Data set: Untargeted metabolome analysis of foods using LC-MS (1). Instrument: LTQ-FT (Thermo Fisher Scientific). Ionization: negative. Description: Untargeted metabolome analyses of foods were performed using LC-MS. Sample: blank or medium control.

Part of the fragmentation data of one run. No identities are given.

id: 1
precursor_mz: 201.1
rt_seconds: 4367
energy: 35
mz: [58.8, 183.1, 156.9, 155.0, 138.9, 92.7, 102.8, 132.9, 95.0, 128.1, 87.2, 165.2, 129.8, 112.8, 151.2]
intensity: [999, 446, 210, 210, 109, 71, 55, 48, 44, 42, 34, 22, 20, 18, 16]

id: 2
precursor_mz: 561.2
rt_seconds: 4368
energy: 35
mz: [515.3, 543.2, 516.3, 514.5, 525.3, 517.4, 542.5, 488.9, 471.9, 528.9, 503.9, 524.6, 524.0, 431.3, 372.8, 402.5, 267.0, 463.5, 498.4, 319.0, 465.3, 167.9]
intensity: [999, 279, 203, 184, 141, 94, 90, 71, 66, 56, 52, 50, 47, 44, 36, 35, 34, 34, 31, 25, 24, 20]

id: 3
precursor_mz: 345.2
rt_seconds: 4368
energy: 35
mz: [327.2, 301.0, 311.4, 299.3, 265.3, 210.8, 283.3, 309.3, 267.2, 287.1, 291.2, 171.0, 217.4, 212.9, 317.1, 188.8, 237.2, 209.1, 251.0, 249.2, 328.5, 232.8]
intensity: [999, 168, 122, 97, 76, 71, 70, 67, 58, 53, 49, 48, 48, 44, 35, 33, 32, 31, 30, 24, 22, 22]

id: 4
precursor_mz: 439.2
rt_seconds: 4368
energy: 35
mz: [421.2, 395.3, 403.3, 393.2, 422.4, 411.1, 158.1, 381.7, 371.4, 369.3, 410.1, 255.1, 363.4, 379.5, 394.5, 367.1, 322.9, 315.4, 349.3, 153.1, 220.9, 172.9]
intensity: [999, 316, 242, 194, 122, 103, 102, 86, 77, 75, 73, 72, 67, 64, 63, 52, 52, 43, 39, 31, 25, 17]

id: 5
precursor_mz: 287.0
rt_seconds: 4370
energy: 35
mz: [251.2, 269.1, 270.8, 268.3, 242.2, 243.2, 241.3, 225.4, 245.0]
intensity: [999, 146, 34, 33, 30, 21, 15, 11, 10]

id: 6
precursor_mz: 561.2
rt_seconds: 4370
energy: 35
mz: [515.5, 517.5, 516.3, 542.8, 491.0, 543.5, 525.0, 431.1, 429.4, 275.2, 561.3, 533.4, 478.1, 502.9, 527.7, 446.7, 405.2, 403.5, 307.2, 239.3, 419.0, 492.4]
intensity: [999, 622, 529, 522, 511, 418, 336, 324, 293, 238, 223, 208, 177, 166, 158, 157, 148, 146, 144, 130, 128, 128]

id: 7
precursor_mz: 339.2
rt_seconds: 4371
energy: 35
mz: [321.3, 323.2, 295.3, 303.1, 183.0, 267.2, 293.4, 311.3, 256.3, 261.8, 219.2, 265.3, 322.1, 271.2, 309.0, 197.1, 126.9, 213.2, 241.2, 198.8]
intensity: [999, 135, 69, 42, 37, 26, 24, 22, 18, 15, 15, 14, 14, 14, 13, 13, 12, 12, 11, 11]

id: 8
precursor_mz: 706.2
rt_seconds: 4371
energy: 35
mz: [454.3, 455.3, 670.4, 659.8, 453.2, 687.3, 661.8, 643.0, 668.2, 592.1, 418.1, 634.3, 616.0, 633.5, 450.3, 598.2, 665.1, 691.9, 477.9, 439.6, 621.1, 331.3]
intensity: [999, 500, 350, 137, 102, 85, 66, 56, 42, 39, 32, 32, 31, 31, 30, 29, 27, 25, 24, 24, 23, 23]

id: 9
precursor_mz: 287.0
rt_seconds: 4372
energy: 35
mz: [251.1, 269.3, 268.5, 242.8, 224.9]
intensity: [999, 72, 34, 26, 13]

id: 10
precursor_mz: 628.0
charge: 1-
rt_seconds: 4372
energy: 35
mz: [377.1, 251.2, 581.8, 447.8, 327.4]
intensity: [999, 14, 12, 11, 10]

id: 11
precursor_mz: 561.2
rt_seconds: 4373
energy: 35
mz: [525.5, 543.3, 561.0, 515.2, 518.3, 321.2, 274.0, 279.2, 469.5, 517.1, 419.0, 311.2, 413.2, 474.7, 261.3, 391.0, 524.3, 479.1, 434.0, 358.9, 428.9, 542.4]
intensity: [999, 950, 721, 633, 572, 392, 305, 285, 276, 263, 254, 244, 243, 232, 225, 215, 213, 177, 172, 170, 168, 151]

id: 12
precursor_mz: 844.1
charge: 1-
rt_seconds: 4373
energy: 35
mz: [593.2, 592.2, 591.0]
intensity: [999, 38, 14]
